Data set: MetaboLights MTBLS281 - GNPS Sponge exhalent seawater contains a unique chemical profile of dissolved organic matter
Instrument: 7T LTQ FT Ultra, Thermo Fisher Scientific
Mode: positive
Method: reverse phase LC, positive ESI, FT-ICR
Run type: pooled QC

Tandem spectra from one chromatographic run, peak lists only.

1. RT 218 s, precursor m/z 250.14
* 164.0933; 5
* 190.0938; 10
* 204.0120; 21
* 205.0154; 8
* 206.0643; 17
* 208.0749; 5
* 213.9999; 5
* 222.0583; 10
* 232.0750; 100
* 232.9839; 22

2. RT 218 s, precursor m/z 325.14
* 263.0587; 7
* 264.0452; 6
* 265.0842; 6
* 268.1406; 20
* 269.0653; 22
* 279.1466; 21
* 281.0190; 20
* 289.0291; 9
* 307.0305; 100
* 308.0069; 25

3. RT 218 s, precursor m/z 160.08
* 88.0579; 13
* 100.0065; 24
* 112.1024; 7
* 112.9853; 5
* 114.0090; 33
* 128.0115; 15
* 132.0121; 9
* 133.0297; 5
* 142.0096; 100
* 143.0201; 18

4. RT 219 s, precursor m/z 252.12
* 164.1821; 4
* 190.2442; 4
* 192.0106; 4
* 206.0080; 12
* 208.1133; 9
* 216.0603; 4
* 224.2197; 6
* 233.1085; 5
* 234.0770; 100
* 235.1092; 12

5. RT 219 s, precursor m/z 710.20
* 370.2700; 39
* 464.1758; 18
* 535.1497; 13
* 636.4806; 13
* 661.2198; 13
* 666.3279; 48
* 674.0375; 39
* 679.6185; 31
* 692.0958; 100
* 693.1677; 48

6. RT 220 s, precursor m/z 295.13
* 128.0665; 11
* 129.0157; 21
* 233.1977; 7
* 249.0334; 9
* 250.1027; 8
* 251.1187; 12
* 259.0814; 8
* 276.1680; 12
* 277.0288; 100
* 278.1454; 18

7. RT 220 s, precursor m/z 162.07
* 94.9392; 2
* 101.8918; 15
* 115.9660; 5
* 119.9141; 100
* 125.9725; 18
* 134.0246; 5
* 137.0957; 5
* 139.0797; 4
* 144.1201; 9
* 144.8883; 14

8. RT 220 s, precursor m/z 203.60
* 125.8931; 20
* 158.0949; 15
* 161.1691; 25
* 168.0469; 16
* 175.0239; 29
* 176.0344; 34
* 185.0938; 51
* 186.0164; 100
* 193.9754; 13
* 194.9782; 24

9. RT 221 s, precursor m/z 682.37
* 286.2264; 10
* 309.2033; 9
* 439.4265; 13
* 471.9866; 10
* 611.0936; 11
* 638.2435; 43
* 646.8113; 22
* 664.0383; 100
* 665.0739; 32
* 673.6459; 23

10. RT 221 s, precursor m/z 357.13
* 277.0692; 5
* 294.2122; 5
* 297.2101; 5
* 311.0706; 10
* 312.0103; 10
* 313.0969; 12
* 321.0876; 12
* 338.0668; 28
* 339.0089; 100
* 340.0805; 28

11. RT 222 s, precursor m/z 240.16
* 166.0831; 8
* 180.0100; 13
* 193.9320; 9
* 195.1301; 7
* 196.0260; 7
* 198.0856; 4
* 204.0956; 5
* 212.0761; 18
* 222.0364; 100
* 223.0480; 22

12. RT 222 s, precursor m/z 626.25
* 562.2460; 7
* 580.3210; 9
* 581.2695; 7
* 582.0901; 10
* 583.2073; 9
* 590.1808; 8
* 590.9632; 9
* 608.0869; 100
* 608.8871; 24
* 617.1276; 15

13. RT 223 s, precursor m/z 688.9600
* 601.4760; 13
* 608.2732; 18
* 628.7661; 21
* 642.3005; 13
* 643.1445; 19
* 644.1636; 24
* 645.0915; 23
* 652.0733; 24
* 670.0813; 100
* 671.0959; 61

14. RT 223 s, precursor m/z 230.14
* 156.1172; 9
* 162.0056; 100
* 170.0233; 22
* 184.0557; 14
* 188.0248; 8
* 194.1359; 9
* 202.1766; 13
* 211.9870; 66
* 212.9738; 14
* 230.1411; 32

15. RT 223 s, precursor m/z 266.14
* 164.0576; 11
* 180.1482; 7
* 204.2411; 5
* 206.1564; 10
* 220.2336; 7
* 222.1555; 13
* 224.1723; 6
* 238.1374; 6
* 248.0657; 100
* 249.1092; 10

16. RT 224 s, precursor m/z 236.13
* 173.9686; 7
* 176.1699; 11
* 177.2015; 6
* 190.1154; 19
* 191.1616; 6
* 192.1801; 21
* 194.1012; 8
* 208.0145; 9
* 218.0444; 100
* 218.9853; 9

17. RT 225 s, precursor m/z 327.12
* 253.1175; 3
* 265.0569; 8
* 267.1628; 4
* 280.1272; 3
* 281.1847; 9
* 283.1328; 8
* 291.1506; 10
* 308.0778; 7
* 309.0781; 100
* 310.1787; 19

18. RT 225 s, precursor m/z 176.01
* 106.0871; 5
* 116.0552; 28
* 129.9110; 16
* 131.0068; 6
* 134.1154; 14
* 148.0650; 18
* 157.9599; 100
* 158.8493; 20
* 162.0812; 5
* 162.9945; 5

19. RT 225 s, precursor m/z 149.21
* 69.0987; 16
* 86.9748; 10
* 91.9702; 5
* 103.9569; 5
* 105.0247; 23
* 106.9684; 13
* 113.1487; 16
* 120.9673; 100
* 130.9697; 79
* 131.9999; 50

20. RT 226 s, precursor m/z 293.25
* 128.0444; 100
* 128.9855; 4
* 231.0595; 4
* 234.1262; 4
* 247.1002; 8
* 248.1101; 6
* 249.1366; 10
* 250.2453; 4
* 275.0803; 55
* 276.1184; 22

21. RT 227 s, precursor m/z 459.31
* 397.1091; 8
* 413.0913; 8
* 414.0146; 8
* 415.0920; 14
* 416.0091; 7
* 422.9294; 25
* 424.0864; 10
* 441.0379; 100
* 442.0710; 48
* 450.8471; 5

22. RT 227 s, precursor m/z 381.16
* 317.1733; 5
* 319.2195; 8
* 321.0808; 4
* 335.0627; 12
* 336.0259; 4
* 337.1514; 18
* 345.1055; 13
* 353.1716; 4
* 363.0427; 100
* 364.1234; 24

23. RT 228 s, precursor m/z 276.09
* 214.0064; 8
* 230.1554; 20
* 231.1038; 10
* 232.1532; 14
* 233.1736; 8
* 240.0460; 10
* 248.2182; 12
* 257.1179; 9
* 258.1301; 100
* 258.9155; 20

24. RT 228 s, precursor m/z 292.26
* 128.0573; 67
* 129.0150; 64
* 230.1539; 9
* 231.9743; 13
* 246.0317; 23
* 247.0468; 14
* 248.0171; 29
* 249.1360; 10
* 274.0673; 100
* 275.0634; 74

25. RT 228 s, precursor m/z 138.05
* 56.0009; 6
* 70.9371; 7
* 81.9961; 6
* 95.8769; 100
* 109.0308; 7
* 109.9512; 64
* 111.0030; 34
* 120.0309; 52
* 120.8883; 100
* 123.0890; 8

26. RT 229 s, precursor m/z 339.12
* 277.1739; 10
* 278.0920; 3
* 280.1004; 3
* 293.1849; 14
* 294.1058; 6
* 295.2947; 10
* 303.1908; 12
* 320.1892; 10
* 321.0666; 100
* 322.0828; 19

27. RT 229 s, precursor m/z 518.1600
* 194.9538; 7
* 259.0447; 38
* 388.0584; 15
* 473.1264; 11
* 474.1216; 13
* 482.0162; 14
* 483.0286; 19
* 499.0256; 11
* 500.0795; 100
* 500.9500; 25

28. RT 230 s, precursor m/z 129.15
* 82.9009; 100
* 83.9016; 60
* 85.9261; 18
* 87.0478; 15
* 87.9014; 52
* 97.0049; 6
* 100.9315; 20
* 101.8500; 66
* 110.8892; 82
* 111.9681; 72

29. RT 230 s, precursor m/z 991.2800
* 449.1381; 53
* 516.9791; 33
* 635.9202; 100
* 766.2640; 42
* 858.2567; 55
* 931.2809; 65
* 947.3074; 52
* 960.5839; 44
* 972.1325; 56
* 972.8379; 65

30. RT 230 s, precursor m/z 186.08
* 87.9372; 13
* 98.0188; 11
* 116.0738; 9
* 126.0050; 24
* 139.9703; 10
* 141.9628; 12
* 144.0310; 22
* 150.9349; 9
* 167.9917; 100
* 169.0672; 15

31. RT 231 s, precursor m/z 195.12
* 88.8877; 69
* 132.9517; 84
* 136.0354; 8
* 138.0032; 8
* 149.0459; 15
* 150.9663; 27
* 152.9854; 14
* 166.9662; 13
* 177.0049; 100
* 178.1249; 9

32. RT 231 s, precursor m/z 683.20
* 566.0230; 11
* 585.3549; 11
* 639.3104; 12
* 642.1098; 11
* 646.1285; 12
* 647.1040; 42
* 664.0037; 39
* 664.6185; 17
* 665.1929; 100
* 666.1926; 31

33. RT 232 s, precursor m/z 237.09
* 119.9931; 26
* 163.9424; 52
* 175.0216; 11
* 191.0152; 24
* 192.0500; 9
* 193.1652; 12
* 209.1101; 14
* 218.1016; 7
* 219.0410; 100
* 220.1279; 21

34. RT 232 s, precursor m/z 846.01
* 683.1627; 36
* 733.9714; 24
* 772.1024; 28
* 783.5086; 26
* 801.1313; 37
* 803.3590; 22
* 827.1755; 58
* 828.0294; 100
* 829.2740; 22
* 846.0012; 75

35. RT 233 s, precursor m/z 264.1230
* 160.0137; 6
* 190.0750; 3
* 204.1212; 5
* 204.9974; 4
* 218.0458; 11
* 220.0075; 8
* 228.1210; 3
* 236.0992; 6
* 246.0445; 100
* 246.9240; 9

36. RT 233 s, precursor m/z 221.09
* 161.1393; 5
* 162.1785; 7
* 174.0935; 3
* 175.0275; 100
* 177.1274; 5
* 179.0688; 6
* 192.0711; 5
* 201.9545; 8
* 203.0327; 47
* 204.1201; 11

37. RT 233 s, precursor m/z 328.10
* 266.1972; 4
* 282.1116; 11
* 283.1567; 6
* 284.2454; 9
* 292.1679; 10
* 300.2680; 7
* 309.2238; 10
* 310.1074; 100
* 311.0623; 17
* 328.1047; 13

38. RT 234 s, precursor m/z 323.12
* 261.1161; 7
* 263.0214; 5
* 277.1094; 11
* 278.1574; 3
* 279.1618; 13
* 287.2612; 5
* 295.2207; 7
* 304.0933; 8
* 305.0735; 100
* 306.1105; 15

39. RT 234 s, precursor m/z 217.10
* 156.9593; 8
* 170.9806; 10
* 172.1431; 8
* 173.0114; 19
* 175.1425; 14
* 189.1227; 28
* 198.0696; 16
* 199.0187; 100
* 199.9384; 15
* 207.9603; 10

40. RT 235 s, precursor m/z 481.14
* 419.1581; 7
* 434.0851; 9
* 435.0458; 13
* 436.1520; 7
* 437.1808; 6
* 444.1375; 9
* 445.0677; 11
* 462.0623; 55
* 463.0893; 100
* 464.0028; 23

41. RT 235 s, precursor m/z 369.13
* 305.1582; 4
* 307.1962; 5
* 322.0834; 4
* 323.0103; 8
* 324.1614; 9
* 325.0056; 9
* 333.1032; 11
* 350.1822; 41
* 351.0434; 100
* 352.0287; 22

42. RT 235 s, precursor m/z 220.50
* 174.0426; 6
* 175.0031; 100
* 176.0694; 5
* 177.0947; 9
* 179.0110; 8
* 191.9897; 6
* 193.0485; 10
* 202.0075; 41
* 202.9840; 58
* 203.9972; 12

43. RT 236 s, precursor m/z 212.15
* 151.9483; 4
* 153.1001; 5
* 166.0876; 15
* 168.0153; 3
* 169.1300; 12
* 169.9213; 5
* 175.9975; 4
* 184.1822; 5
* 194.0177; 100
* 195.0205; 63

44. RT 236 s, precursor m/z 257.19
* 113.9400; 13
* 130.9224; 27
* 211.0420; 12
* 211.9679; 12
* 213.0472; 8
* 221.0383; 15
* 229.0803; 11
* 238.0561; 7
* 239.0254; 100
* 240.0204; 28

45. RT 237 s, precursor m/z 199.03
* 82.9780; 32
* 95.0688; 23
* 97.0725; 22
* 107.1350; 27
* 139.1075; 16
* 158.0261; 23
* 163.2071; 18
* 180.0818; 22
* 181.0968; 100
* 182.0229; 17

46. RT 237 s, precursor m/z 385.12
* 321.0206; 3
* 323.1196; 8
* 325.0692; 5
* 339.0816; 11
* 340.1028; 5
* 341.1673; 11
* 349.0179; 13
* 357.1123; 4
* 367.0052; 100
* 368.0580; 22

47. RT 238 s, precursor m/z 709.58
* 647.5267; 12
* 658.7689; 15
* 663.2916; 21
* 664.5234; 13
* 665.3207; 17
* 666.2564; 10
* 672.7742; 14
* 691.2261; 100
* 691.9985; 43
* 692.5025; 30

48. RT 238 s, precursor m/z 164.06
* 57.9726; 1
* 81.0557; 1
* 83.0435; 1
* 104.9711; 5
* 112.9067; 4
* 121.9218; 100
* 122.9326; 2
* 135.9920; 4
* 145.9946; 8
* 146.8709; 14

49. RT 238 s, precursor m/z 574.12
* 524.3136; 6
* 527.5385; 11
* 529.2900; 9
* 530.2217; 9
* 537.0522; 6
* 539.0408; 24
* 551.8501; 6
* 555.1510; 45
* 556.0829; 100
* 556.8680; 33

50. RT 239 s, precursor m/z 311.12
* 181.9903; 5
* 231.0884; 4
* 249.1507; 7
* 251.0717; 4
* 265.0648; 14
* 267.1070; 6
* 275.1272; 9
* 282.9247; 4
* 293.0462; 100
* 294.0341; 23

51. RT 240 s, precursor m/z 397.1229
* 333.0995; 5
* 335.2091; 6
* 351.0846; 17
* 352.2251; 5
* 353.2139; 10
* 361.0897; 21
* 361.9790; 4
* 378.1182; 4
* 379.0084; 100
* 380.0603; 16

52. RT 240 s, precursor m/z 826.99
* 339.0686; 25
* 373.0426; 24
* 408.3263; 21
* 408.9755; 18
* 702.2836; 26
* 791.1425; 30
* 796.4324; 20
* 807.7379; 44
* 808.2524; 39
* 808.9890; 100

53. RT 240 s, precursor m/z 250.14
* 168.9744; 5
* 188.9015; 6
* 190.2020; 7
* 200.9390; 17
* 204.1912; 16
* 205.0343; 7
* 206.1642; 13
* 231.1311; 5
* 232.0529; 100
* 233.0354; 10

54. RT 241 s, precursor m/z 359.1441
* 297.0288; 5
* 313.1297; 13
* 314.1651; 12
* 315.1102; 8
* 323.0478; 14
* 327.0723; 5
* 330.9778; 5
* 340.1676; 20
* 341.0851; 100
* 342.1543; 27

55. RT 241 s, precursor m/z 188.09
* 114.1529; 5
* 125.9179; 10
* 128.0542; 9
* 142.0127; 24
* 145.9796; 11
* 152.1173; 6
* 165.0260; 5
* 169.9392; 100
* 171.0529; 16
* 179.2168; 5

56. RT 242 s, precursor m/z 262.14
* 202.1109; 12
* 203.1593; 22
* 216.0372; 37
* 217.0637; 13
* 218.0697; 21
* 219.1643; 11
* 232.1508; 8
* 234.0898; 14
* 244.1230; 100
* 245.0233; 31

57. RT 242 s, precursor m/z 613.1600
* 466.2551; 7
* 551.2645; 10
* 567.0909; 7
* 569.3823; 9
* 576.3112; 6
* 577.0643; 11
* 592.2918; 6
* 595.1268; 100
* 596.1044; 21
* 604.5219; 7

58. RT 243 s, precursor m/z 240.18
* 150.0343; 5
* 165.8934; 3
* 178.0652; 4
* 179.9003; 3
* 194.1079; 7
* 194.9964; 100
* 198.0716; 3
* 212.1632; 4
* 222.0541; 60
* 222.9765; 8

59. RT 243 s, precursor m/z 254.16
* 192.0959; 3
* 193.9885; 5
* 208.0198; 9
* 208.9766; 100
* 210.0723; 4
* 218.1146; 5
* 226.1900; 3
* 235.0812; 8
* 236.0501; 49
* 236.9137; 7

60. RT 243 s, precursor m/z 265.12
* 191.1342; 4
* 203.0388; 4
* 219.0836; 10
* 220.1172; 5
* 221.0547; 17
* 229.0673; 4
* 235.0269; 4
* 237.1284; 7
* 247.0419; 100
* 248.1231; 6

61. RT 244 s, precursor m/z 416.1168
* 354.2036; 8
* 370.1686; 13
* 371.2784; 8
* 372.1138; 16
* 373.3967; 8
* 380.0765; 24
* 381.0161; 20
* 397.1580; 18
* 398.0905; 100
* 399.0354; 38

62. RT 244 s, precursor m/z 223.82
* 162.9882; 14
* 163.9960; 14
* 177.0338; 16
* 178.0232; 17
* 179.1064; 19
* 180.0088; 18
* 180.9913; 9
* 205.0268; 84
* 206.0891; 100
* 207.0128; 16

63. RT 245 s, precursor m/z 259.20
* 112.0190; 100
* 171.0406; 10
* 189.1328; 11
* 200.0123; 15
* 212.9360; 15
* 213.9052; 6
* 215.0572; 8
* 231.1353; 11
* 241.0886; 67
* 241.9613; 29

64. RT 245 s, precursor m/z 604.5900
* 499.0174; 8
* 504.3215; 7
* 541.1063; 19
* 558.0889; 14
* 560.3154; 30
* 561.1421; 15
* 568.0011; 19
* 568.9003; 20
* 586.0504; 100
* 587.0795; 84

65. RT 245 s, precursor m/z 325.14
* 263.1343; 7
* 268.1869; 34
* 269.1752; 22
* 279.1213; 11
* 280.1705; 4
* 281.1709; 13
* 289.1040; 11
* 306.3039; 3
* 307.0449; 100
* 308.1364; 14

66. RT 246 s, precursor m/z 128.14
* 58.9476; 4
* 71.9712; 10
* 82.9579; 69
* 85.0489; 5
* 85.9496; 8
* 98.0988; 3
* 99.8739; 11
* 100.9718; 13
* 109.9222; 8
* 110.9832; 100

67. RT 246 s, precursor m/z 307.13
* 229.0334; 4
* 246.0914; 5
* 247.0910; 6
* 260.9931; 6
* 262.1007; 9
* 263.0809; 13
* 271.1792; 7
* 288.2066; 13
* 289.0668; 100
* 290.0736; 18

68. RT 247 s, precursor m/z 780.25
* 327.0778; 34
* 530.1667; 40
* 532.8356; 35
* 625.6852; 34
* 673.1704; 36
* 682.3375; 40
* 720.9258; 36
* 736.5807; 45
* 762.0298; 100
* 762.8682; 68

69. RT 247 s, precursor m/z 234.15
* 150.9688; 4
* 174.1079; 8
* 176.0951; 7
* 188.0905; 14
* 188.9533; 9
* 190.1100; 16
* 191.9895; 6
* 206.0819; 7
* 216.0250; 100
* 216.8858; 12

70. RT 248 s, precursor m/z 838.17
* 720.1970; 15
* 726.5110; 21
* 729.3395; 36
* 776.4803; 17
* 791.8170; 27
* 803.0187; 57
* 819.2228; 39
* 819.9492; 100
* 820.7290; 50
* 821.3937; 24

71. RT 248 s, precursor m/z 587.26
* 479.5655; 5
* 481.2330; 8
* 534.0592; 12
* 541.1820; 14
* 543.0855; 16
* 544.3794; 6
* 550.9998; 23
* 569.0236; 100
* 570.0226; 44
* 578.0638; 11

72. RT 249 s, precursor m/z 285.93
* 226.0103; 10
* 239.0567; 9
* 240.0702; 18
* 241.0832; 9
* 242.1353; 10
* 249.0624; 10
* 250.0724; 13
* 267.0498; 47
* 268.0560; 100
* 269.0062; 11

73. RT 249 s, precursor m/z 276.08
* 214.2542; 10
* 216.1212; 18
* 230.0308; 29
* 231.1182; 13
* 232.0769; 17
* 240.1204; 14
* 248.1052; 14
* 257.1434; 14
* 258.0321; 100
* 259.0813; 19

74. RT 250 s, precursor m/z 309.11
* 247.0725; 7
* 248.1608; 5
* 263.0953; 10
* 264.1332; 7
* 265.0763; 12
* 272.1535; 5
* 273.1555; 11
* 290.1405; 23
* 291.0754; 100
* 292.0757; 20

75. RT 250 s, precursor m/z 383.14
* 319.0511; 3
* 321.0046; 4
* 337.0988; 10
* 338.0757; 5
* 339.1194; 11
* 347.0315; 14
* 348.1749; 4
* 355.1794; 3
* 365.0709; 100
* 366.0716; 16

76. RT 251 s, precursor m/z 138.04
* 81.9288; 20
* 95.0172; 15
* 95.8551; 100
* 96.9842; 26
* 103.8676; 12
* 109.0770; 9
* 109.8571; 41
* 111.0793; 23
* 119.8804; 82
* 121.1027; 72

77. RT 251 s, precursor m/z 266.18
* 201.2385; 6
* 202.1341; 6
* 204.2127; 10
* 206.0628; 10
* 220.0856; 18
* 222.0654; 12
* 238.1566; 12
* 248.1079; 100
* 249.1899; 15
* 266.1764; 36

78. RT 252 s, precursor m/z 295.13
* 233.0247; 10
* 235.0430; 4
* 249.0432; 12
* 250.0354; 7
* 251.0725; 17
* 259.1316; 6
* 267.0909; 6
* 276.1539; 15
* 277.0112; 100
* 278.0428; 12

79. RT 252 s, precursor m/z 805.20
* 406.8968; 16
* 410.8488; 21
* 483.3760; 32
* 602.0846; 33
* 751.0477; 40
* 761.1843; 36
* 769.3347; 22
* 777.6698; 18
* 786.9774; 100
* 796.1104; 36

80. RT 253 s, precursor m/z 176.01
* 116.1143; 5
* 129.9937; 46
* 134.0795; 7
* 142.0423; 5
* 144.0990; 11
* 148.1341; 27
* 157.0544; 6
* 158.1214; 100
* 159.9778; 5
* 166.9737; 23

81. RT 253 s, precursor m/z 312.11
* 165.9525; 5
* 248.1768; 4
* 250.0385; 8
* 252.0537; 8
* 266.0359; 11
* 267.0640; 5
* 268.0442; 10
* 276.0910; 9
* 294.0538; 100
* 294.9745; 18

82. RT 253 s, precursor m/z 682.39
* 398.2079; 14
* 551.5038; 12
* 602.3058; 20
* 620.3550; 32
* 636.2439; 18
* 638.1155; 19
* 645.9771; 13
* 663.5731; 16
* 664.1830; 100
* 665.0190; 63

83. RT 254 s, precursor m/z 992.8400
* 445.1160; 15
* 475.4756; 21
* 512.0976; 16
* 673.2800; 24
* 674.1486; 18
* 860.2679; 21
* 919.3247; 16
* 948.0369; 69
* 955.9016; 24
* 974.1595; 100

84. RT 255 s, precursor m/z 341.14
* 182.0629; 4
* 279.2026; 5
* 281.1142; 4
* 295.1456; 8
* 296.1073; 6
* 297.1210; 8
* 305.0901; 12
* 313.2297; 4
* 323.0820; 100
* 324.1281; 17

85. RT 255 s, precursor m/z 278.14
* 218.0913; 9
* 232.0476; 17
* 234.1750; 20
* 235.2209; 6
* 242.0519; 7
* 245.9452; 11
* 248.0800; 6
* 250.2477; 7
* 260.0433; 100
* 261.1105; 24

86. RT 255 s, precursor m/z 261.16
* 215.0550; 26
* 216.0214; 24
* 217.0469; 27
* 218.0586; 8
* 219.0263; 62
* 229.2254; 7
* 231.1724; 8
* 233.0821; 20
* 243.0201; 100
* 244.1163; 44

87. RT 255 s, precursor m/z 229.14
* 115.9542; 37
* 129.0319; 9
* 146.9956; 7
* 170.0532; 6
* 183.2039; 7
* 184.1515; 10
* 193.1313; 7
* 201.1270; 7
* 210.9929; 100
* 212.1123; 17

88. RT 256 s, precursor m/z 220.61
* 160.9585; 10
* 173.9809; 26
* 175.1306; 24
* 176.0969; 15
* 177.1055; 13
* 178.1118; 12
* 192.0726; 18
* 202.0142; 66
* 202.9918; 100
* 212.0466; 10

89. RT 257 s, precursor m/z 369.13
* 308.0356; 7
* 309.2776; 5
* 322.1136; 5
* 323.0846; 10
* 324.0902; 8
* 325.1007; 9
* 333.0245; 17
* 350.1764; 23
* 351.0558; 100
* 352.0950; 23

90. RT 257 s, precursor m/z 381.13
* 317.1340; 3
* 319.0644; 11
* 320.2484; 3
* 321.1772; 5
* 322.1635; 4
* 335.0552; 18
* 337.0136; 12
* 345.2175; 8
* 363.0510; 100
* 364.0076; 19

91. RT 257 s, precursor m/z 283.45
* 222.1655; 12
* 224.0843; 8
* 237.1272; 13
* 238.1925; 17
* 239.1105; 13
* 247.1247; 12
* 248.1891; 8
* 255.0567; 9
* 265.0895; 100
* 266.0775; 69

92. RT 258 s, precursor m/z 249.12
* 188.9860; 6
* 202.9718; 18
* 204.1057; 15
* 205.0663; 10
* 207.0610; 10
* 219.0202; 7
* 221.0208; 8
* 230.1546; 19
* 231.0457; 100
* 231.9932; 15

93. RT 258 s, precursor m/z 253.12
* 166.0083; 22
* 192.9755; 7
* 207.1013; 26
* 208.1790; 11
* 209.1646; 8
* 217.0487; 5
* 234.1529; 28
* 235.0928; 100
* 235.9093; 14
* 243.8895; 6

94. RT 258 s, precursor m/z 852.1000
* 338.2518; 22
* 678.1260; 45
* 755.5005; 31
* 798.3892; 37
* 807.0939; 20
* 808.3889; 27
* 815.1952; 21
* 816.1435; 61
* 831.3423; 29
* 833.9599; 100

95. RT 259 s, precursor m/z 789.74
* 477.2437; 38
* 497.3391; 33
* 635.3035; 27
* 727.2621; 31
* 743.1611; 26
* 754.1522; 44
* 770.8043; 100
* 771.3453; 50
* 772.0712; 44
* 772.8727; 31

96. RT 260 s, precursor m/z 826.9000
* 570.3403; 21
* 669.3204; 34
* 677.0402; 26
* 777.6602; 25
* 789.9174; 26
* 791.0743; 32
* 808.0980; 100
* 808.6905; 45
* 809.2723; 82
* 809.9539; 33

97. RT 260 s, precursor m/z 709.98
* 369.1084; 15
* 628.2313; 19
* 647.2567; 13
* 657.4271; 22
* 663.9855; 17
* 666.3087; 16
* 673.2155; 14
* 691.2704; 43
* 692.1011; 100
* 693.0274; 23

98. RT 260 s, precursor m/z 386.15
* 322.1451; 5
* 324.1335; 5
* 326.2523; 6
* 340.2210; 13
* 342.3148; 10
* 350.1673; 12
* 351.0723; 9
* 368.0566; 100
* 369.0022; 24
* 376.9106; 4

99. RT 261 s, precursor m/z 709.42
* 321.1947; 7
* 455.3699; 7
* 598.0304; 8
* 647.3710; 8
* 665.2217; 18
* 672.7663; 7
* 675.8633; 12
* 691.0889; 100
* 691.9962; 46
* 696.9969; 19

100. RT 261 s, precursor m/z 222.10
* 101.8975; 13
* 147.9920; 78
* 176.0079; 10
* 177.0092; 10
* 179.8873; 11
* 198.9136; 8
* 203.0136; 11
* 204.0096; 100
* 205.1113; 12
* 207.0599; 10
